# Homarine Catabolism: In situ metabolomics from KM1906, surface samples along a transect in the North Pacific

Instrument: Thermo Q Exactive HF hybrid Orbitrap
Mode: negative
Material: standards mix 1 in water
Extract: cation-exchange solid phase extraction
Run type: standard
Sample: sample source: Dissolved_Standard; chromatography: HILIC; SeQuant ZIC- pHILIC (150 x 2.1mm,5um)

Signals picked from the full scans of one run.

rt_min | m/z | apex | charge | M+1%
9.09 | 120.056 | 1.7e5 | - | -
9.09 | 149.045 | 9.1e4 | - | -
9.09 | 133.051 | 5.8e4 | - | -
9.11 | 397.207 | 9.2e4 | - | -
9.11 | 81.045 | 9.0e4 | - | -
9.11 | 74.024 | 7.8e4 | - | -
9.11 | 124.051 | 7.4e4 | - | -
9.11 | 111.055 | 7.1e4 | - | -
9.11 | 116.034 | 7.0e4 | - | -
9.11 | 110.035 | 6.9e4 | - | -
9.11 | 205.867 | 6.4e4 | - | -
9.11 | 203.869 | 6.3e4 | - | -
9.11 | 62.988 | 5.5e4 | - | -
9.12 | 338.004 | 2.8e5 | - | -
9.12 | 61.017 | 1.4e5 | - | -
9.12 | 132.029 | 1.4e5 | - | -
9.12 | 137.071 | 1.1e5 | - | -
9.12 | 273.055 | 8.1e4 | - | -
9.12 | 153.017 | 6.7e4 | - | -
9.14 | 209.090 | 3.9e5 | - | -
9.14 | 91.021 | 3.4e5 | - | -
9.14 | 361.074 | 2.6e5 | - | -
9.14 | 233.103 | 8.7e4 | - | -
9.14 | 249.977 | 7.3e4 | - | -
9.14 | 100.039 | 7.3e4 | - | -
9.14 | 78.966 | 6.7e4 | - | -
9.14 | 188.105 | 6.6e4 | - | -
9.14 | 214.189 | 6.5e4 | - | -
9.14 | 141.091 | 6.1e4 | - | -
9.14 | 107.024 | 5.6e4 | - | -
9.15 | 255.045 | 6.6e4 | - | -
9.15 | 169.061 | 6.4e4 | - | -
9.15 | 313.051 | 6.3e4 | - | -
9.15 | 99.019 | 5.4e4 | - | -
9.17 | 181.061 | 3.1e5 | - | -
9.17 | 155.107 | 6.8e4 | - | -
9.17 | 225.052 | 6.0e4 | - | -
9.18 | 243.044 | 2.9e5 | - | -
9.18 | 186.020 | 1.4e5 | - | -
9.18 | 229.065 | 6.6e4 | - | -
9.20 | 125.899 | 2.4e5 | - | -
9.20 | 259.039 | 2.0e5 | - | -
9.20 | 100.003 | 7.2e4 | - | -
9.20 | 143.915 | 7.1e4 | - | -
9.20 | 170.046 | 5.4e4 | - | -
9.21 | 289.032 | 1.4e5 | - | -
9.21 | 204.031 | 7.4e4 | - | -
9.21 | 78.966 | 5.9e4 | - | -
9.21 | 228.205 | 5.6e4 | - | -
9.23 | 374.137 | 1.2e5 | - | -
9.23 | 239.140 | 8.3e4 | - | -
9.24 | 329.025 | 1.5e5 | - | -
9.24 | 98.971 | 5.6e4 | - | -
9.26 | 203.056 | 7.9e4 | - | -
9.26 | 248.021 | 5.5e4 | - | -
9.26 | 229.145 | 5.3e4 | - | -
9.27 | 203.092 | 4.2e5 | - | -
9.27 | 96.975 | 1.6e5 | - | -
9.27 | 227.129 | 6.7e4 | - | -
9.27 | 231.087 | 6.5e4 | - | -
9.27 | 125.096 | 5.6e4 | - | -
9.29 | 130.040 | 1.1e5 | - | -
9.29 | 118.040 | 8.1e4 | - | -
9.29 | 177.077 | 7.7e4 | - | -
9.29 | 282.252 | 6.6e4 | - | -
9.30 | 150.066 | 9.2e4 | - | -
9.30 | 62.988 | 5.4e4 | - | -
9.32 | 186.158 | 6.9e4 | - | -
9.34 | 214.080 | 3.9e5 | - | -
9.34 | 161.081 | 8.5e4 | - | -
9.34 | 185.118 | 6.7e4 | - | -
9.34 | 199.134 | 6.5e4 | - | -
9.35 | 299.259 | 1.1e5 | - | -
9.35 | 63.961 | 5.9e4 | - | -
9.35 | 61.116 | 5.2e4 | - | -
9.37 | 227.039 | 8.4e4 | - | -
9.37 | 184.937 | 6.4e4 | - | -
9.38 | 61.001 | 2.6e5 | - | -
9.38 | 220.007 | 1.2e5 | - | -
9.38 | 113.060 | 6.4e4 | - | -
9.40 | 157.011 | 2.1e5 | - | -
9.40 | 199.097 | 6.3e4 | - | -
9.40 | 313.931 | 6.1e4 | - | -
9.40 | 169.098 | 5.6e4 | - | -
9.41 | 158.126 | 2.1e5 | - | -
9.41 | 334.992 | 1.2e5 | - | -
9.41 | 316.981 | 9.9e4 | - | -
9.43 | 188.939 | 1.2e5 | - | -
9.43 | 228.932 | 1.0e5 | - | -
9.43 | 279.053 | 1.0e5 | - | -
9.44 | 308.995 | 2.0e5 | - | -
9.44 | 108.019 | 6.8e4 | - | -
9.46 | 239.004 | 1.4e5 | - | -
9.46 | 253.217 | 6.0e4 | - | -
9.47 | 227.037 | 9.1e4 | - | -
9.47 | 212.016 | 8.9e4 | - | -
9.47 | 212.958 | 8.0e4 | - | -
9.47 | 90.970 | 5.9e4 | - | -
9.49 | 121.028 | 3.2e5 | - | -
9.49 | 295.264 | 9.7e4 | - | -
9.49 | 200.173 | 9.0e4 | - | -
9.49 | 297.243 | 5.8e4 | - | -
9.49 | 229.071 | 5.4e4 | - | -
9.50 | 137.033 | 1.4e5 | - | -
9.50 | 293.049 | 1.1e5 | - | -
9.50 | 213.149 | 6.4e4 | - | -
9.50 | 170.027 | 5.7e4 | - | -
9.54 | 386.972 | 7.8e4 | - | -
9.54 | 205.867 | 6.8e4 | - | -
9.54 | 72.008 | 6.7e4 | - | -
9.55 | 188.101 | 5.2e4 | - | -
9.57 | 107.035 | 2.8e5 | - | -
9.57 | 427.078 | 1.2e5 | - | -
9.57 | 136.947 | 5.8e4 | - | -
9.57 | 99.008 | 5.5e4 | - | -
9.58 | 65.997 | 7.9e4 | - | -
9.60 | 212.019 | 1.3e5 | - | -
9.60 | 82.029 | 1.2e5 | - | -
9.61 | 81.045 | 8.8e4 | - | -
9.61 | 123.055 | 8.6e4 | - | -
9.61 | 134.035 | 8.0e4 | - | -
9.61 | 158.016 | 5.9e4 | - | -
9.61 | 215.092 | 5.7e4 | - | -
9.63 | 405.096 | 4.2e5 | - | -
9.63 | 109.040 | 3.0e5 | - | -
9.63 | 91.029 | 2.1e5 | - | -
9.63 | 224.878 | 6.9e4 | - | -
9.64 | 146.985 | 1.0e5 | - | -
9.64 | 78.966 | 9.7e4 | - | -
9.64 | 149.045 | 8.1e4 | - | -
9.64 | 385.122 | 6.2e4 | - | -
9.64 | 446.110 | 5.8e4 | - | -
9.64 | 110.035 | 5.4e4 | - | -
9.66 | 385.109 | 2.2e5 | 1 | 26
9.67 | 168.049 | 8.1e4 | - | -
9.69 | 145.050 | 2.0e5 | - | -
9.70 | 271.228 | 1.2e5 | - | -
9.70 | 154.086 | 5.8e4 | - | -
9.70 | 557.080 | 5.3e4 | - | -
9.73 | 222.098 | 1.7e5 | - | -
9.73 | 175.097 | 1.2e5 | - | -
9.73 | 389.123 | 8.1e4 | - | -
9.75 | 101.023 | 2.4e5 | - | -
9.75 | 134.046 | 1.2e5 | - | -
9.75 | 258.921 | 6.9e4 | - | -
9.75 | 231.160 | 6.0e4 | - | -
9.77 | 96.977 | 2.5e5 | - | -
9.78 | 155.946 | 6.6e4 | - | -
9.80 | 212.016 | 9.7e4 | - | -
9.80 | 151.039 | 6.6e4 | - | -
9.81 | 144.975 | 7.2e4 | - | -
9.81 | 231.124 | 6.9e4 | - | -
9.81 | 193.035 | 6.2e4 | - | -
9.81 | 136.051 | 5.5e4 | - | -
9.83 | 205.867 | 5.7e4 | - | -
9.84 | 206.103 | 1.1e5 | - | -
9.84 | 313.275 | 5.3e4 | - | -
9.86 | 179.034 | 5.6e4 | - | -
9.87 | 135.035 | 6.9e4 | - | -
9.87 | 284.983 | 5.4e4 | - | -
9.89 | 121.028 | 3.8e5 | - | -
9.89 | 144.102 | 3.1e5 | - | -
9.89 | 201.076 | 1.8e5 | - | -
9.89 | 227.129 | 6.3e4 | - | -
9.92 | 72.008 | 7.6e4 | - | -
9.92 | 220.032 | 5.7e4 | - | -
9.93 | 107.035 | 4.8e5 | - | -
9.93 | 83.024 | 4.1e5 | - | -
9.93 | 109.040 | 4.0e5 | - | -
9.93 | 132.056 | 3.1e5 | - | -
9.93 | 121.051 | 1.5e5 | - | -
9.93 | 65.997 | 1.0e5 | - | -
9.93 | 150.066 | 8.2e4 | - | -
9.93 | 110.035 | 7.6e4 | - | -
9.93 | 125.035 | 5.9e4 | - | -
9.93 | 122.035 | 5.7e4 | - | -
9.93 | 276.095 | 5.7e4 | - | -
9.95 | 74.024 | 1.3e5 | - | -
9.95 | 212.134 | 6.8e4 | - | -
9.95 | 158.039 | 6.6e4 | - | -
9.95 | 217.144 | 6.3e4 | - | -
9.96 | 179.018 | 7.7e4 | - | -
9.98 | 97.003 | 2.2e5 | - | -
9.98 | 96.968 | 5.7e4 | - | -
9.99 | 259.091 | 5.5e4 | - | -
10.01 | 61.001 | 2.2e5 | - | -
10.01 | 292.016 | 2.0e5 | - | -
10.01 | 212.132 | 1.1e5 | - | -
10.01 | 212.017 | 1.1e5 | - | -
10.01 | 231.087 | 6.4e4 | - | -
10.02 | 117.928 | 2.1e5 | - | -
10.02 | 91.029 | 1.9e5 | - | -
10.02 | 114.030 | 1.3e5 | - | -
10.02 | 81.045 | 9.7e4 | - | -
10.02 | 133.050 | 8.5e4 | - | -
10.02 | 118.926 | 7.8e4 | - | -
10.02 | 164.035 | 7.4e4 | - | -
10.02 | 168.049 | 6.9e4 | - | -
10.04 | 107.933 | 1.6e5 | - | -
10.04 | 336.899 | 6.0e4 | - | -
